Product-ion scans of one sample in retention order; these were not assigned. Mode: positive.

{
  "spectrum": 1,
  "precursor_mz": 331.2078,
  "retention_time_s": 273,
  "mzs": [331.2073, 329.2033, 323.2308, 296.0751, 295.1922, 291.1169, 289.9092, 288.0384, 280.1056, 271.1420, 270.0812, 258.9217, 254.0642, 248.9198, 247.9129, 240.0607, 239.1089, 220.0284, 213.1021, 212.9221, 202.9643, 198.0777, 177.1582, 175.0401, 173.0945, 166.9857, 161.0927, 146.1754, 145.8964, 144.0609, 140.8943, 139.1117, 132.9976, 131.1632, 107.9706, 94.0475],
  "intensities": [999, 102, 80, 132, 96, 86, 86, 96, 88, 82, 104, 92, 88, 120, 74, 100, 118, 124, 118, 80, 112, 96, 110, 78, 104, 84, 120, 74, 96, 156, 102, 114, 92, 106, 138, 96]
}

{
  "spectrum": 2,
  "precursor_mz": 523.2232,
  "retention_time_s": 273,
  "mzs": [523.2238, 521.7163, 521.2164, 520.7131, 520.2137, 516.9084, 483.2542, 481.2785, 481.2479, 480.7442, 480.2312, 474.7777, 474.7430, 474.2596, 473.7610, 473.2594, 472.7518, 472.2530, 463.7539, 459.8793, 458.7224, 452.0853, 438.9959, 435.5127, 385.8552, 380.9024, 349.6586, 313.9278, 313.1419, 303.1195, 277.0894, 251.0764, 235.0731, 233.0727, 195.0586, 189.0408],
  "intensities": [999, 39, 104, 125, 124, 26, 26, 26, 27, 45, 29, 23, 29, 31, 25, 99, 294, 339, 23, 24, 42, 24, 23, 33, 24, 26, 26, 25, 23, 27, 37, 24, 27, 23, 28, 47]
}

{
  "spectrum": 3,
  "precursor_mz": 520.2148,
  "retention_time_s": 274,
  "mzs": [520.2155, 518.2395, 483.2495, 481.2487, 480.2353, 473.7613, 473.2561, 472.7547, 472.2536, 469.7720, 463.7412, 463.2349, 458.2246, 456.4755, 447.7331, 437.7292, 437.2213, 436.8011, 427.7148, 425.2242, 414.1834, 405.1985, 402.8883, 400.0331, 308.1574, 277.1501, 265.1651, 243.0114, 218.0932, 207.0490, 203.9635, 199.1266, 189.0462, 152.0626, 151.1081, 139.0601],
  "intensities": [508, 140, 181, 154, 205, 201, 308, 594, 999, 177, 111, 140, 134, 140, 130, 111, 173, 134, 130, 187, 115, 257, 125, 129, 136, 154, 113, 121, 152, 205, 117, 154, 125, 132, 130, 132]
}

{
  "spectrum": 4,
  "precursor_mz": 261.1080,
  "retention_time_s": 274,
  "mzs": [261.1080, 259.1010, 257.7797, 248.0571, 244.1234, 243.0518, 241.1535, 238.9458, 237.0422, 230.9506, 228.0292, 226.9725, 223.0766, 219.9310, 218.0991, 216.0582, 215.9383, 213.0092, 200.9562, 197.9777, 193.0044, 191.9993, 190.0518, 179.9986, 179.8064, 175.0112, 131.9987, 130.0634, 121.0084, 114.9988, 113.0564, 108.0471, 100.9960],
  "intensities": [999, 78, 44, 95, 78, 40, 83, 47, 51, 52, 54, 92, 98, 90, 81, 90, 72, 70, 41, 86, 81, 66, 75, 90, 89, 97, 46, 75, 64, 64, 92, 80, 77]
}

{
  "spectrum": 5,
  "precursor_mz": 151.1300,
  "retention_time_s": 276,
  "mzs": [151.1299, 146.9923, 137.1097, 137.0398, 136.1061, 135.1035, 134.9487, 134.0959, 133.0113, 132.0023, 127.9916, 127.0410, 122.0968, 120.9384, 120.0798, 110.9732, 110.0026, 107.0750, 103.0544, 97.0100, 96.9806, 95.0946],
  "intensities": [173, 65, 111, 40, 316, 999, 52, 272, 56, 78, 58, 62, 58, 23, 223, 59, 41, 44, 68, 40, 60, 48]
}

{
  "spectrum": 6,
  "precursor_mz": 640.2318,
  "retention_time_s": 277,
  "mzs": [640.2304, 638.7290, 622.0266, 603.0231, 602.0029, 589.7631, 589.2704, 580.2817, 580.2386, 578.7534, 570.5334, 569.3076, 550.2196, 548.9506, 544.1351, 538.0059, 537.4705, 523.8592, 511.4661, 511.0476, 507.4457, 479.9435, 468.1834, 464.9808, 452.3775, 451.9077, 435.9366, 362.1079, 344.1579, 316.0507, 314.1395, 302.9533, 270.1369, 263.1048, 263.0145, 226.9487],
  "intensities": [999, 322, 202, 186, 384, 227, 400, 322, 281, 305, 264, 223, 215, 277, 260, 182, 252, 198, 272, 169, 186, 202, 210, 178, 260, 194, 223, 173, 239, 186, 231, 210, 227, 231, 206, 210]
}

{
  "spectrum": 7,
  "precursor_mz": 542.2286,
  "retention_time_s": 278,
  "mzs": [542.2297, 540.2527, 539.7592, 538.7261, 531.7368, 531.2383, 508.0196, 504.2318, 502.7512, 495.3069, 495.2725, 494.9299, 494.7673, 494.2708, 493.9746, 485.2708, 482.8821, 478.4012, 417.0032, 405.7054, 392.1841, 340.8943, 338.8800, 324.1151, 323.2272, 305.1081, 303.1021, 295.6985, 277.0962, 249.0706, 233.0702, 199.1294, 189.0709, 166.0022, 165.0676, 102.0648],
  "intensities": [745, 143, 86, 92, 86, 99, 113, 108, 160, 91, 383, 86, 649, 999, 105, 89, 112, 95, 91, 85, 88, 94, 84, 84, 84, 86, 84, 95, 111, 91, 157, 94, 105, 89, 88, 89]
}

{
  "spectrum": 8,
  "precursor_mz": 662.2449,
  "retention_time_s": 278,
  "mzs": [662.2478, 660.2365, 659.9803, 659.7396, 659.2976, 659.2452, 641.0101, 626.7891, 624.2208, 624.0567, 622.2930, 619.2620, 612.7756, 612.2759, 611.7829, 611.2770, 609.6976, 607.0812, 603.2722, 602.2857, 596.4773, 596.4287, 582.7964, 574.7385, 552.3175, 537.1290, 527.1575, 524.6428, 487.0940, 483.5777, 465.9811, 445.6972, 416.9300, 351.0928, 243.1169, 195.0614],
  "intensities": [999, 78, 266, 57, 54, 116, 74, 56, 54, 64, 54, 64, 64, 165, 113, 289, 51, 67, 73, 60, 53, 58, 56, 56, 59, 59, 53, 71, 64, 69, 54, 63, 63, 54, 61, 57]
}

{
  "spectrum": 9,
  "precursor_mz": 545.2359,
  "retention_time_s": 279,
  "mzs": [545.2369, 543.6985, 543.2369, 542.7302, 542.2285, 541.2558, 505.2708, 503.2133, 503.0660, 502.7670, 498.0302, 496.6676, 495.2654, 494.7693, 494.2649, 483.2408, 466.8794, 463.0986, 458.7106, 441.8904, 437.6584, 435.1929, 396.3755, 393.0029, 383.1663, 375.1948, 364.8814, 336.2291, 334.1886, 329.9961, 311.1763, 305.1533, 305.0873, 235.0700, 150.1238, 142.9356],
  "intensities": [999, 88, 128, 221, 149, 70, 145, 80, 63, 109, 130, 101, 196, 327, 425, 63, 102, 83, 90, 83, 81, 94, 98, 77, 69, 70, 65, 86, 76, 70, 69, 70, 62, 110, 83, 79]
}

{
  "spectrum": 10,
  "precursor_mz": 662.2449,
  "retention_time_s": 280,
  "mzs": [662.2462, 660.7341, 660.2446, 659.9783, 659.7397, 659.2288, 659.1702, 640.9928, 634.4807, 633.0027, 627.8409, 623.2963, 619.7736, 616.2460, 612.7850, 612.2692, 611.8814, 611.7749, 611.5910, 611.2704, 602.2717, 602.0132, 600.6159, 598.2576, 583.9789, 574.0087, 558.4992, 550.9713, 550.2054, 487.9333, 463.2290, 443.6534, 394.1203, 366.1256, 302.9463, 233.0665],
  "intensities": [999, 133, 431, 766, 248, 453, 165, 360, 128, 128, 150, 193, 150, 160, 168, 561, 160, 326, 140, 739, 128, 228, 143, 128, 175, 143, 205, 133, 125, 138, 125, 125, 125, 158, 168, 125]
}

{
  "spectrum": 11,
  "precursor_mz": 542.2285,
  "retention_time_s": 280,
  "mzs": [542.2337, 532.2463, 531.7460, 530.9753, 523.9000, 516.8586, 506.1284, 502.2349, 499.1278, 495.8208, 495.2789, 494.7714, 494.2661, 491.7948, 485.2510, 484.2826, 483.2933, 481.1125, 466.0756, 461.9515, 458.2299, 447.4047, 442.9955, 436.0029, 392.4311, 388.8437, 354.1573, 342.1007, 325.2232, 308.1470, 278.1007, 277.0894, 276.1559, 267.0156, 214.9218, 95.0112],
  "intensities": [189, 200, 231, 217, 228, 179, 179, 200, 179, 179, 210, 614, 999, 179, 196, 224, 189, 196, 193, 175, 193, 214, 224, 165, 175, 242, 182, 158, 172, 158, 193, 172, 235, 214, 200, 161]
}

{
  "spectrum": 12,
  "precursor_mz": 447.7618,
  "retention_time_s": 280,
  "mzs": [445.9956, 445.1428, 439.9263, 439.2556, 439.0084, 438.6666, 435.2137, 435.0684, 417.7350, 416.5047, 416.1704, 413.8433, 407.9976, 406.1706, 405.0703, 377.1432, 369.1593, 303.1264, 283.1080, 267.1294, 262.1179, 258.0514, 243.0890, 241.0485, 238.2234, 232.1317, 227.0985, 225.0756, 217.1084, 210.1145, 160.0562, 144.0752, 133.0848],
  "intensities": [385, 503, 464, 936, 480, 559, 440, 503, 999, 503, 409, 393, 385, 417, 448, 708, 393, 425, 385, 409, 378, 464, 936, 566, 401, 566, 527, 448, 393, 771, 543, 496, 598]
}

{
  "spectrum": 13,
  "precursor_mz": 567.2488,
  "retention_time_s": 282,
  "mzs": [567.2505, 565.7396, 565.2423, 564.7438, 564.2411, 527.2811, 526.2762, 525.7558, 525.5049, 524.7735, 523.2626, 518.2960, 517.7831, 517.2822, 516.7855, 516.2797, 508.2799, 489.2356, 480.7373, 480.2382, 479.2200, 437.2298, 436.2067, 430.0354, 418.9848, 417.0561, 406.4836, 366.1410, 348.1346, 331.1649, 323.1521, 235.0762, 206.0838, 191.0464, 133.0871, 103.0767],
  "intensities": [999, 40, 86, 74, 49, 28, 26, 23, 27, 35, 22, 26, 28, 137, 225, 294, 26, 26, 21, 27, 22, 24, 24, 23, 23, 35, 24, 26, 22, 32, 30, 22, 28, 26, 23, 26]
}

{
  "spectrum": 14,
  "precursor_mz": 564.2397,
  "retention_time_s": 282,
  "mzs": [564.2422, 561.7584, 524.7729, 524.7296, 524.2693, 522.2706, 517.2757, 516.7832, 516.2803, 515.2764, 514.3030, 513.8027, 513.2729, 507.7823, 503.7583, 499.4170, 481.2480, 480.7339, 480.2411, 479.4204, 475.2246, 471.2268, 463.4543, 449.2252, 436.2042, 414.7002, 392.1703, 366.9640, 321.9940, 296.0957, 280.0890, 242.0752, 233.0702, 207.0504, 189.0463, 120.0471],
  "intensities": [930, 129, 169, 93, 267, 103, 169, 412, 999, 91, 181, 187, 145, 88, 100, 96, 90, 96, 105, 88, 88, 147, 120, 87, 94, 109, 90, 99, 97, 91, 91, 97, 265, 93, 96, 108]
}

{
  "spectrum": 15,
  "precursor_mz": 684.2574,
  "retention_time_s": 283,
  "mzs": [684.2561, 682.7307, 682.2430, 681.7431, 681.2468, 661.3281, 644.0204, 642.8348, 641.2363, 639.2623, 637.1707, 634.7867, 634.2963, 633.7900, 633.2897, 630.9567, 624.2607, 622.0342, 618.0211, 593.3126, 584.0272, 583.8107, 582.3114, 581.8024, 531.6819, 447.4469, 445.4747, 425.0520, 422.9702, 413.2606, 392.1631, 384.4414, 330.9911, 325.1551, 284.9327, 233.1547],
  "intensities": [999, 84, 150, 63, 88, 73, 198, 60, 68, 69, 80, 58, 143, 330, 287, 61, 73, 118, 103, 58, 90, 71, 73, 59, 61, 74, 73, 66, 58, 56, 66, 80, 71, 60, 81, 89]
}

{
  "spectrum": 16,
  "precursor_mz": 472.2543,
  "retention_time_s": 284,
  "mzs": [472.2560, 470.7532, 470.3130, 469.7568, 469.2536, 462.2814, 461.7634, 461.2733, 460.3873, 447.7542, 437.4794, 433.2231, 417.4626, 406.0503, 388.0436, 365.8553, 351.9398, 351.1711, 343.7001, 295.1478, 293.8704, 281.1324, 277.0914, 276.1526, 254.1409, 246.0832, 241.0269, 232.1351, 222.1472, 210.1108, 177.1123, 167.1478, 166.0894, 144.0796, 101.0040, 95.0946],
  "intensities": [999, 34, 29, 40, 36, 36, 31, 29, 37, 27, 26, 36, 27, 29, 28, 28, 34, 38, 34, 30, 32, 29, 27, 72, 28, 27, 27, 37, 27, 32, 35, 31, 31, 39, 27, 30]
}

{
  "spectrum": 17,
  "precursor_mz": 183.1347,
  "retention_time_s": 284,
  "mzs": [183.1346, 181.1348, 181.0709, 170.1094, 168.1372, 165.1264, 163.9419, 163.0715, 159.9656, 159.1009, 157.1039, 156.1400, 155.0849, 153.1455, 153.0248, 152.0956, 151.0836, 145.1018, 144.0011, 143.9596, 142.9879, 141.9613, 139.1094, 139.0788, 138.9873, 132.0216, 128.9526, 125.1058, 123.0950, 123.0763, 119.9599, 116.9706, 102.9312, 101.9506, 98.9603, 97.9610],
  "intensities": [999, 209, 71, 84, 111, 77, 86, 93, 77, 100, 73, 98, 123, 128, 102, 112, 103, 105, 78, 87, 98, 123, 98, 120, 116, 78, 95, 93, 118, 114, 95, 78, 102, 202, 205, 64]
}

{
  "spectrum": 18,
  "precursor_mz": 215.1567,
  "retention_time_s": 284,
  "mzs": [215.1569, 213.0615, 197.0371, 193.0486, 193.0002, 191.9690, 188.0270, 185.0587, 184.1232, 183.0365, 181.1271, 179.9612, 178.1211, 176.9358, 174.9912, 174.9480, 173.1261, 171.0998, 169.9900, 165.0113, 160.1022, 159.0943, 150.9540, 143.0379, 139.1140, 131.0789, 130.0714, 130.0555, 128.9855, 116.0319, 111.0781, 109.0985, 107.0462, 106.9535, 103.0328],
  "intensities": [999, 44, 41, 75, 44, 58, 32, 60, 54, 51, 44, 59, 26, 34, 54, 47, 49, 36, 32, 62, 62, 337, 59, 47, 58, 40, 43, 62, 53, 42, 35, 35, 54, 33, 127]
}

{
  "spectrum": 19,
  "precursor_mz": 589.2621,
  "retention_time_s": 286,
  "mzs": [589.2627, 587.7595, 587.2554, 586.7542, 586.2546, 586.0521, 558.0386, 551.2985, 550.2932, 549.7804, 549.2889, 546.2695, 543.3369, 540.4784, 539.2982, 538.7950, 538.2927, 532.8758, 529.7884, 515.0460, 505.2558, 502.2452, 501.7502, 481.2655, 428.2214, 376.1516, 325.1659, 303.1092, 278.0926, 269.0521, 265.1490, 251.0849, 237.0975, 193.0619, 189.0429, 179.0120],
  "intensities": [999, 34, 109, 134, 177, 33, 65, 36, 29, 26, 47, 53, 30, 31, 103, 173, 191, 29, 26, 28, 33, 29, 32, 33, 29, 26, 29, 28, 26, 25, 30, 37, 26, 26, 29, 27]
}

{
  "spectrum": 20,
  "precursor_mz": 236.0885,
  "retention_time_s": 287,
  "mzs": [236.0880, 234.0795, 225.1444, 221.1547, 214.0213, 196.9589, 194.9364, 192.0821, 191.0712, 190.0894, 189.0882, 188.0625, 185.0074, 180.9665, 177.0841, 175.1482, 174.9507, 172.0723, 168.9900, 166.0253, 161.0372, 150.0385, 148.0482, 139.0718, 133.0963, 130.9992, 128.9865, 119.0831, 105.0704, 99.9746, 93.0697],
  "intensities": [999, 54, 67, 72, 67, 66, 65, 57, 62, 138, 536, 59, 61, 48, 63, 53, 53, 58, 56, 57, 81, 91, 67, 77, 48, 77, 56, 80, 68, 72, 70]
}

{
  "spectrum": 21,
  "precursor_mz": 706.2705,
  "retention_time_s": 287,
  "mzs": [706.2752, 704.4360, 703.7618, 703.4443, 703.2654, 683.5029, 681.7869, 663.7819, 656.8115, 656.3062, 655.8019, 655.3064, 644.0107, 639.3378, 638.5430, 626.9787, 615.8510, 609.0149, 602.0291, 588.9749, 588.3759, 539.1190, 532.0216, 490.3588, 450.9563, 448.3062, 426.3126, 425.3208, 406.6763, 391.2454, 327.2472, 326.2633, 264.1389, 214.1610, 213.1574, 180.1348],
  "intensities": [999, 283, 155, 468, 220, 114, 126, 128, 165, 295, 370, 354, 657, 163, 130, 116, 120, 114, 195, 124, 220, 112, 112, 163, 114, 116, 122, 118, 122, 118, 112, 122, 159, 112, 208, 128]
}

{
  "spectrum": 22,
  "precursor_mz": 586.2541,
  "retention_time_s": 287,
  "mzs": [586.2546, 575.7697, 549.7762, 546.7825, 546.2796, 539.7959, 539.6174, 539.3010, 538.7939, 538.2947, 535.2904, 529.3040, 524.2724, 494.2756, 488.0214, 480.2575, 478.5145, 474.4873, 464.1572, 462.0971, 458.7406, 455.2010, 419.9142, 414.7052, 414.2020, 408.9550, 393.9861, 369.0600, 365.1461, 259.1588, 233.0661, 214.9277, 207.0577, 189.0453, 175.0481, 133.0894],
  "intensities": [340, 98, 106, 161, 235, 177, 92, 198, 756, 999, 108, 90, 109, 132, 101, 108, 101, 103, 98, 98, 90, 121, 93, 119, 138, 88, 93, 116, 159, 93, 97, 97, 162, 100, 88, 109]
}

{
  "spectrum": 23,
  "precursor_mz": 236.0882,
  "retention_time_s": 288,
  "mzs": [236.0882, 234.1830, 227.0686, 221.9159, 221.0866, 219.1290, 217.0980, 211.1254, 210.9548, 207.0792, 203.0494, 196.9365, 194.9467, 194.0011, 192.9353, 192.0655, 191.1427, 190.0903, 189.0886, 185.0885, 185.0492, 183.9072, 177.0867, 161.0675, 160.0436, 155.1494, 151.0470, 148.9896, 148.0486, 142.0044, 136.9489, 131.0447, 129.0181, 124.9857, 124.0441, 123.0398],
  "intensities": [999, 100, 104, 98, 93, 93, 69, 65, 95, 78, 232, 121, 101, 85, 70, 98, 73, 189, 893, 85, 70, 85, 96, 95, 65, 62, 70, 82, 188, 103, 72, 91, 77, 90, 83, 65]
}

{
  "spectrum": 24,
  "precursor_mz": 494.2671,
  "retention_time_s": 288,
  "mzs": [494.2679, 492.2892, 491.7594, 491.6846, 491.2576, 484.2783, 483.2694, 471.9243, 465.1567, 397.6525, 371.0316, 341.2362, 337.9685, 290.1533, 286.9350, 284.0867, 279.1583, 277.0894, 257.9715, 254.1499, 253.0787, 252.1298, 240.0577, 236.0850, 223.0648, 210.1232, 208.0282, 207.0592, 188.1007, 177.1093, 175.0902, 170.0809],
  "intensities": [999, 66, 53, 80, 95, 48, 58, 27, 30, 31, 35, 28, 28, 31, 29, 31, 26, 35, 29, 40, 32, 33, 26, 32, 27, 32, 30, 26, 27, 34, 34, 31]
}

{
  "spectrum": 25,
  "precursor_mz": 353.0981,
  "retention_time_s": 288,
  "mzs": [353.1005, 351.1738, 350.9847, 348.3759, 340.8320, 326.2448, 320.9770, 315.1879, 301.1305, 295.1820, 291.0965, 284.9897, 282.1445, 269.9668, 267.9400, 267.1425, 263.1532, 262.0921, 261.2004, 260.1016, 258.0290, 227.1735, 200.1812, 199.1800, 196.0842, 195.1142, 195.0836, 193.0901, 193.0072, 165.0573, 161.0953, 160.9740, 140.1418, 129.0588, 125.0992, 91.0551],
  "intensities": [999, 85, 92, 90, 126, 85, 93, 107, 83, 92, 88, 99, 104, 92, 106, 111, 107, 90, 83, 114, 88, 90, 85, 92, 121, 92, 87, 97, 99, 85, 97, 109, 100, 119, 111, 87]
}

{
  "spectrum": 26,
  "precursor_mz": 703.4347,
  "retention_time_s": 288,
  "mzs": [703.4368, 685.0646, 672.9091, 659.2364, 655.3098, 644.0083, 605.3251, 595.3454, 589.3745, 588.3756, 582.0061, 560.3917, 543.0446, 516.9537, 505.4839, 491.0376, 426.3149, 425.3130, 400.0571, 390.2264, 387.0613, 378.2024, 371.1159, 327.2484, 326.2410, 279.1341, 262.1018, 233.0696, 227.1750, 213.1639, 209.1665, 200.1783, 199.1783, 182.1383, 136.0743, 116.0684],
  "intensities": [539, 155, 129, 134, 209, 999, 132, 129, 141, 404, 125, 150, 127, 179, 143, 153, 306, 280, 129, 125, 129, 301, 136, 214, 454, 155, 134, 148, 703, 181, 150, 150, 432, 153, 150, 136]
}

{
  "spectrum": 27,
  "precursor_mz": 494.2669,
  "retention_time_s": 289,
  "mzs": [494.2685, 492.2504, 491.7596, 491.6993, 491.2594, 483.2727, 473.5729, 465.9597, 462.5378, 459.5567, 455.9655, 451.3662, 447.0343, 425.2653, 424.1005, 409.0395, 366.1561, 344.9003, 328.0900, 313.1983, 308.1051, 301.0717, 293.0692, 277.1656, 275.0723, 270.0747, 256.1495, 210.1837, 200.9534, 177.1079, 133.0871, 133.0504, 123.0133],
  "intensities": [999, 45, 218, 49, 52, 73, 61, 42, 60, 67, 48, 46, 48, 42, 48, 48, 56, 42, 57, 46, 52, 56, 49, 57, 53, 44, 71, 44, 46, 45, 51, 52, 49]
}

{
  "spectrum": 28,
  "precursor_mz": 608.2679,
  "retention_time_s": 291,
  "mzs": [608.2751, 606.7675, 597.7808, 562.8065, 561.8172, 561.3031, 560.8084, 560.4576, 560.3105, 559.0074, 558.8085, 558.3301, 557.8278, 557.3054, 551.2995, 548.9552, 547.2827, 545.6913, 532.1501, 519.5453, 494.1649, 483.8711, 461.7292, 459.9989, 428.5014, 357.0058, 353.2254, 343.1322, 325.1838, 309.1225, 251.0786, 207.0534, 196.0661, 179.0333, 133.0881, 130.0442],
  "intensities": [604, 142, 162, 157, 234, 591, 616, 169, 999, 139, 162, 296, 142, 137, 147, 219, 142, 134, 149, 157, 147, 134, 152, 164, 171, 139, 152, 134, 137, 154, 149, 162, 137, 196, 137, 214]
}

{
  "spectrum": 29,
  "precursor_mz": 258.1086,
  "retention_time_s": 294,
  "mzs": [258.1086, 256.2689, 241.1531, 239.1211, 237.0544, 236.9533, 233.9880, 233.0574, 227.0685, 225.0427, 220.0195, 219.1172, 219.0494, 212.0343, 209.0628, 207.0337, 197.9796, 197.0035, 196.1106, 189.9585, 189.0216, 184.0718, 184.0502, 179.0040, 178.0042, 173.0656, 169.0598, 146.0719, 133.0618, 129.0588, 122.1165, 119.0852, 113.0606, 111.0802, 106.0723, 105.0719],
  "intensities": [999, 108, 120, 93, 107, 68, 90, 85, 85, 60, 85, 60, 80, 82, 74, 117, 73, 77, 68, 76, 86, 80, 91, 68, 76, 74, 60, 66, 99, 68, 90, 94, 60, 86, 100, 79]
}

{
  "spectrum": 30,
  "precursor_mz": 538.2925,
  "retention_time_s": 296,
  "mzs": [538.2933, 536.3265, 536.2899, 536.2162, 535.8069, 535.7962, 535.7178, 528.3025, 527.8121, 527.3153, 454.0806, 450.9055, 448.2260, 444.0811, 441.8611, 426.0619, 411.9467, 354.8861, 350.9921, 345.1036, 343.4124, 339.8626, 317.1448, 313.1349, 305.1151, 299.1135, 297.1468, 254.1431, 219.0347, 193.0625, 189.0435, 182.1007, 177.1079, 166.0842, 133.0875, 129.0520],
  "intensities": [999, 22, 36, 24, 76, 62, 45, 37, 35, 49, 22, 21, 26, 22, 22, 22, 22, 24, 25, 22, 25, 25, 23, 22, 22, 37, 21, 33, 23, 22, 22, 24, 22, 26, 33, 27]
}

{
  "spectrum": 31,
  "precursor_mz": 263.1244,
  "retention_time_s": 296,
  "mzs": [263.1254, 261.1542, 252.9362, 252.0444, 247.1677, 246.0426, 240.0453, 234.1525, 233.1690, 225.0607, 225.0276, 223.0321, 222.0493, 221.0185, 215.1261, 210.8681, 207.0877, 202.1203, 199.1069, 197.9790, 196.1151, 195.0475, 191.0657, 189.1448, 189.0220, 177.0867, 171.1050, 170.1042, 164.9218, 149.0528, 140.9108, 132.0788, 120.0803, 115.0031, 114.0425, 111.9671],
  "intensities": [999, 191, 72, 66, 60, 72, 88, 68, 97, 81, 71, 60, 89, 76, 64, 68, 66, 62, 80, 75, 67, 62, 68, 81, 60, 62, 64, 60, 75, 84, 68, 66, 126, 81, 66, 60]
}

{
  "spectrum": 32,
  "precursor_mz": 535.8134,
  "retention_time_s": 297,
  "mzs": [534.2560, 534.2151, 534.1859, 534.1443, 528.3005, 527.7938, 527.3005, 525.2628, 524.8252, 513.9715, 507.8626, 484.6725, 481.4182, 478.1836, 465.2382, 457.1349, 450.9182, 437.2339, 435.1639, 434.0312, 425.1381, 410.1834, 404.9722, 382.9833, 367.0478, 331.2228, 327.2025, 301.1546, 280.0956, 263.1193, 254.1430, 243.9524, 190.9913, 176.1187, 175.0981, 164.0999],
  "intensities": [515, 492, 429, 523, 539, 976, 999, 453, 484, 476, 460, 546, 562, 429, 437, 421, 515, 421, 546, 414, 492, 406, 570, 476, 421, 414, 414, 414, 398, 609, 421, 546, 476, 429, 539, 523]
}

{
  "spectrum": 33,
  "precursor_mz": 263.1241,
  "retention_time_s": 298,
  "mzs": [263.1251, 261.1254, 249.0706, 244.2042, 244.0301, 242.9401, 233.1698, 232.0013, 229.1094, 228.0232, 227.1585, 218.1549, 216.0290, 208.9247, 205.0222, 203.0862, 201.1594, 200.1107, 195.1059, 194.9530, 191.0628, 190.0656, 188.1498, 188.0652, 185.0452, 184.9938, 183.0284, 179.9639, 170.0573, 153.0544, 146.0551, 142.0649, 115.9248, 115.0500, 100.9880, 95.0868],
  "intensities": [999, 118, 77, 81, 118, 75, 75, 87, 80, 87, 69, 75, 78, 72, 92, 111, 103, 98, 77, 89, 78, 84, 80, 81, 103, 98, 98, 81, 214, 69, 86, 69, 89, 77, 72, 78]
}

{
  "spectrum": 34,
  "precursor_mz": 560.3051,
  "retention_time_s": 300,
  "mzs": [560.3062, 558.3271, 558.3099, 557.8342, 549.8336, 494.1166, 448.1628, 432.1498, 431.1502, 430.1597, 412.9043, 410.9080, 409.9222, 409.1622, 408.9075, 407.1595, 396.8908, 394.8967, 393.8998, 392.8957, 391.9011, 390.8996, 352.0955, 351.0952, 350.0901, 292.0127, 278.0476, 259.9294, 258.0355, 241.9232, 225.9086, 223.9129, 167.9960, 141.1450, 140.1426, 98.0938],
  "intensities": [999, 89, 70, 132, 79, 69, 69, 132, 72, 123, 82, 160, 71, 66, 98, 95, 70, 73, 60, 271, 108, 277, 79, 79, 79, 63, 70, 62, 62, 72, 88, 116, 80, 80, 222, 72]
}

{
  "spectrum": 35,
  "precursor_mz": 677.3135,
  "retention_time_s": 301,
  "mzs": [677.3174, 675.4359, 675.3073, 674.9122, 674.8060, 674.3083, 635.3433, 634.8267, 634.3103, 628.8636, 627.8555, 627.3503, 626.8521, 626.3464, 617.2845, 612.8270, 610.2432, 597.2504, 592.9926, 591.8058, 583.5222, 577.6096, 542.4789, 509.3033, 508.1317, 451.1337, 432.0186, 412.2497, 405.0403, 389.8884, 378.0839, 359.1448, 326.0744, 282.0442, 189.0408, 167.9928],
  "intensities": [999, 59, 108, 63, 185, 292, 69, 111, 58, 56, 82, 96, 215, 278, 65, 59, 62, 60, 67, 53, 54, 66, 64, 53, 63, 59, 64, 70, 53, 63, 53, 52, 51, 68, 61, 74]
}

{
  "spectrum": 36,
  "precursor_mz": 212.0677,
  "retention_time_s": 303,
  "mzs": [212.0671, 210.1866, 210.1289, 209.1262, 207.0133, 198.1253, 196.9784, 196.0188, 195.1337, 194.1231, 171.0114, 168.1450, 168.0650, 165.1290, 154.0729, 154.0161, 142.0329, 141.0148, 137.0934, 131.0744, 130.0646, 126.0403, 95.0849, 93.0658],
  "intensities": [999, 103, 70, 70, 67, 67, 56, 45, 35, 52, 86, 56, 51, 105, 80, 77, 84, 93, 90, 77, 58, 90, 70, 70]
}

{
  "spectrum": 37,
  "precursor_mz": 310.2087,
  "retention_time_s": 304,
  "mzs": [310.2077, 251.1795, 250.1773, 246.0438, 228.0316],
  "intensities": [101, 128, 999, 45, 43]
}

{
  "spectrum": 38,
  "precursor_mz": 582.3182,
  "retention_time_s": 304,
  "mzs": [582.3206, 580.7516, 580.3583, 580.3267, 580.2453, 580.1981, 573.2557, 572.8348, 571.3513, 563.1842, 558.0136, 545.3148, 502.1787, 488.2412, 477.1876, 475.9667, 454.2036, 453.1227, 417.1077, 413.9843, 413.3779, 396.1246, 395.3018, 394.0751, 391.1391, 385.1089, 276.0064, 247.0489, 246.0456, 235.0029, 229.0462, 227.0955, 210.1174, 195.0475, 188.1007, 144.0704],
  "intensities": [999, 45, 51, 48, 75, 56, 61, 48, 46, 46, 74, 55, 48, 51, 55, 46, 45, 53, 55, 83, 48, 46, 48, 81, 46, 50, 44, 50, 119, 46, 48, 72, 69, 49, 95, 55]
}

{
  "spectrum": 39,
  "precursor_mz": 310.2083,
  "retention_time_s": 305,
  "mzs": [310.2050, 293.1579, 290.0280, 288.0655, 287.0699, 271.0864, 265.0583, 264.0475, 259.0787, 253.0969, 252.1855, 251.1822, 250.1778, 247.0438, 246.0427, 229.0322, 228.0347, 224.0021, 218.9847, 218.0169, 212.0547, 186.0754, 167.1092, 160.9867, 159.0507, 156.0183, 139.0273, 118.0861, 107.0812],
  "intensities": [30, 20, 21, 28, 27, 28, 21, 76, 26, 29, 39, 132, 999, 27, 117, 28, 91, 21, 29, 21, 31, 23, 31, 21, 21, 26, 20, 20, 22]
}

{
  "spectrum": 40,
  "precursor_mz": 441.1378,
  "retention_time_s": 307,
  "mzs": [441.1372, 439.2250, 438.9835, 424.1306, 423.1191, 421.1548, 419.1396, 403.1201, 401.1270, 370.1581, 359.2429, 323.1521, 303.1368, 287.0867, 281.0891, 273.8853, 271.1289, 268.2072, 268.0019, 252.0002, 249.9162, 232.0559, 229.8299, 227.9691, 212.9976, 209.1118, 208.0741, 199.0648, 191.0895, 190.0852, 190.0491, 172.0769, 131.0662, 130.0645, 127.0814, 123.0839],
  "intensities": [143, 95, 95, 209, 97, 102, 135, 95, 240, 131, 126, 106, 112, 89, 95, 89, 91, 112, 97, 116, 95, 102, 97, 130, 106, 87, 95, 116, 182, 999, 143, 396, 89, 808, 120, 108]
}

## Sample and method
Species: Actinomyces meyeri
Acquired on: maXis
Material: biofilm extract
Data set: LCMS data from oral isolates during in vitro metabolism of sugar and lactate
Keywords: oral bacteria
Accession: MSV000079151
